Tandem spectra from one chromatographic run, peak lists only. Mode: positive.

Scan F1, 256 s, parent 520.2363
(275.902 3) | (277.072 3) | (292.029 5) | (308.023 4) | (309.074 8) | (407.398 4) | (415.139 7) | (418.794 3) | (423.990 5) | (440.431 4) | (442.242 4) | (447.535 4) | (459.309 6) | (460.868 5) | (462.193 4) | (466.022 6) | (472.895 7) | (473.123 5) | (474.810 8) | (483.146 11) | (484.367 4) | (485.140 6) | (486.033 4) | (491.041 4) | (496.916 4) | (497.940 7) | (501.069 25) | (501.263 5) | (501.709 4) | (501.875 4) | (502.195 15) | (503.221 100) | (504.245 31) | (505.105 13) | (509.304 3) | (517.491 4)

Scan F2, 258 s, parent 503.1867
(160.898 7) | (162.899 6) | (205.211 5) | (281.952 6) | (313.034 100) | (313.973 15) | (338.000 5) | (369.036 5) | (416.139 6) | (431.161 5) | (435.156 6) | (441.123 7) | (442.733 6) | (443.168 5) | (444.247 10) | (445.248 5) | (447.170 6) | (455.856 9) | (457.068 7) | (457.892 8) | (458.125 5) | (459.214 7) | (467.919 8) | (473.110 7) | (474.079 7) | (477.100 6) | (478.553 5) | (482.655 5) | (484.065 16) | (484.906 9) | (485.242 12) | (486.141 12) | (486.804 7) | (487.170 9) | (489.981 6) | (495.829 5)

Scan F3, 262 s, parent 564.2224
(177.117 3) | (265.095 2) | (282.051 2) | (309.113 6) | (353.117 6) | (429.040 2) | (434.157 2) | (459.210 4) | (475.156 4) | (499.990 3) | (503.260 3) | (505.426 2) | (508.865 3) | (516.982 2) | (518.744 3) | (523.153 2) | (529.028 2) | (531.209 3) | (532.272 2) | (534.219 2) | (542.320 3) | (544.917 4) | (545.904 4) | (546.244 18) | (547.224 100) | (548.194 33) | (549.078 2) | (549.308 3)

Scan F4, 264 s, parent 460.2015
(135.075 4) | (205.005 4) | (248.781 4) | (249.081 6) | (265.041 4) | (269.935 6) | (287.024 6) | (309.023 5) | (328.267 4) | (329.138 5) | (331.079 5) | (334.131 4) | (336.934 5) | (339.147 4) | (352.266 5) | (353.173 4) | (378.897 3) | (392.165 5) | (413.244 7) | (414.034 8) | (415.157 50) | (416.196 14) | (417.277 6) | (418.209 6) | (423.087 5) | (424.408 5) | (425.250 7) | (432.067 6) | (432.990 6) | (440.307 3) | (441.054 12) | (442.015 11) | (443.152 100) | (443.518 4) | (444.112 21) | (452.741 3)

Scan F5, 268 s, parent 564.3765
(177.058 8) | (283.028 7) | (288.055 7) | (299.086 7) | (310.117 8) | (322.243 22) | (341.241 7) | (408.224 7) | (434.172 8) | (435.299 69) | (457.110 7) | (464.039 8) | (468.147 8) | (475.060 11) | (486.248 15) | (500.949 18) | (502.855 13) | (503.104 8) | (505.866 7) | (511.908 7) | (516.834 7) | (518.827 12) | (522.014 8) | (531.178 13) | (536.625 7) | (537.330 9) | (539.877 9) | (542.240 7) | (544.859 13) | (545.187 7) | (545.861 11) | (546.141 37) | (547.264 83) | (548.254 100) | (548.520 15) | (555.553 7)

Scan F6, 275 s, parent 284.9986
(115.991 5) | (125.111 6) | (133.131 7) | (139.015 6) | (159.016 16) | (177.147 5) | (195.061 29) | (196.141 7) | (197.072 25) | (207.091 7) | (208.133 5) | (213.141 8) | (215.105 7) | (219.075 11) | (219.276 5) | (220.113 5) | (221.050 8) | (223.081 13) | (225.075 21) | (227.136 7) | (229.110 8) | (235.082 5) | (237.122 100) | (240.147 6) | (241.163 5) | (248.175 13) | (249.037 6) | (252.952 6) | (254.084 5) | (261.873 6) | (265.113 19) | (266.111 36) | (267.022 16) | (267.272 10) | (268.228 4) | (269.060 6)

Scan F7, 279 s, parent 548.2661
(205.059 12) | (206.065 4) | (221.097 7) | (223.067 4) | (248.211 3) | (248.900 6) | (249.117 5) | (265.050 7) | (309.120 5) | (337.011 4) | (337.917 3) | (353.126 6) | (399.117 3) | (415.208 5) | (444.037 3) | (459.184 6) | (474.220 3) | (487.113 6) | (490.003 6) | (501.306 4) | (502.102 4) | (503.223 81) | (504.206 20) | (505.304 3) | (507.480 3) | (512.519 3) | (513.157 14) | (514.052 3) | (525.951 3) | (528.599 3) | (529.194 3) | (530.137 8) | (531.167 100) | (532.146 27) | (533.212 5) | (539.222 3)

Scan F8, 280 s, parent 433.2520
(160.897 5) | (167.162 5) | (195.120 38) | (196.088 9) | (223.117 100) | (224.117 35) | (251.091 38) | (251.723 11) | (277.991 7) | (288.141 5) | (293.053 6) | (302.132 5) | (335.166 7) | (351.022 9) | (353.054 8) | (355.959 7) | (369.198 7) | (386.093 6) | (386.904 5) | (387.914 9) | (388.783 9) | (389.399 6) | (389.959 6) | (392.678 6) | (397.210 13) | (398.057 6) | (398.805 5) | (406.109 7) | (409.084 8) | (410.953 5) | (414.079 18) | (415.158 54) | (416.136 31) | (417.111 19) | (419.022 6) | (424.429 5)

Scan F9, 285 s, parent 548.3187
(177.041 29) | (205.075 24) | (250.063 22) | (298.045 18) | (309.117 18) | (337.026 23) | (338.267 17) | (339.167 21) | (342.116 15) | (369.335 14) | (388.072 15) | (457.832 14) | (465.238 18) | (473.234 21) | (485.172 15) | (485.992 15) | (487.151 29) | (487.747 35) | (493.835 21) | (501.038 24) | (502.129 21) | (503.190 66) | (503.849 20) | (504.122 13) | (504.807 14) | (512.678 26) | (513.123 31) | (513.943 13) | (518.984 42) | (528.978 31) | (529.229 46) | (529.926 49) | (530.160 27) | (531.208 100) | (532.106 33) | (537.334 15)

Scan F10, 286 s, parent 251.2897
(129.959 3) | (139.026 14) | (145.116 2) | (173.022 4) | (175.170 3) | (179.998 4) | (180.210 2) | (183.053 4) | (187.089 6) | (191.043 8) | (191.179 3) | (192.116 4) | (195.084 2) | (203.991 6) | (205.084 3) | (205.896 3) | (206.999 3) | (207.177 7) | (209.088 100) | (210.070 14) | (215.131 3) | (221.022 24) | (222.028 11) | (223.114 10) | (224.047 4) | (232.147 12) | (233.097 17) | (234.272 2)

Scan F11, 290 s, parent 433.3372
(149.978 3) | (181.033 3) | (195.120 47) | (196.202 4) | (202.877 4) | (215.210 3) | (223.118 100) | (223.775 3) | (224.175 10) | (229.945 3) | (246.286 3) | (251.097 59) | (252.071 4) | (270.103 4) | (300.004 3) | (323.929 3) | (335.166 3) | (371.012 4) | (375.020 2) | (376.145 4) | (387.070 7) | (388.834 3) | (396.096 2) | (397.141 12) | (398.147 6) | (399.061 3) | (404.027 4) | (410.025 3) | (413.795 2) | (414.149 8) | (415.150 41) | (416.126 14) | (416.661 2) | (417.086 4) | (423.829 4) | (425.079 3)

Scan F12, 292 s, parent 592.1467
(205.037 15) | (251.053 11) | (283.148 13) | (308.795 11) | (463.223 37) | (464.167 13) | (482.179 10) | (489.890 48) | (491.900 34) | (502.062 11) | (519.851 11) | (521.397 11) | (523.929 12) | (526.833 12) | (528.992 16) | (530.181 18) | (531.879 11) | (532.112 13) | (533.964 10) | (543.800 13) | (544.701 12) | (545.175 14) | (545.807 17) | (546.187 13) | (547.258 54) | (560.238 13) | (572.922 42) | (573.213 20) | (573.482 11) | (574.007 66) | (574.273 23) | (574.953 62) | (575.194 100) | (575.785 32) | (576.110 58) | (581.501 16)

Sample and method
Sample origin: Fungi
Instrument: amaZon X
Preparation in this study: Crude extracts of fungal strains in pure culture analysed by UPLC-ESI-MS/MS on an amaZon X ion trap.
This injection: material: crude extract of pure fungal culture; method: UPLC-ESI-MS/MS, amaZon X; setting: root endosphere isolate
Data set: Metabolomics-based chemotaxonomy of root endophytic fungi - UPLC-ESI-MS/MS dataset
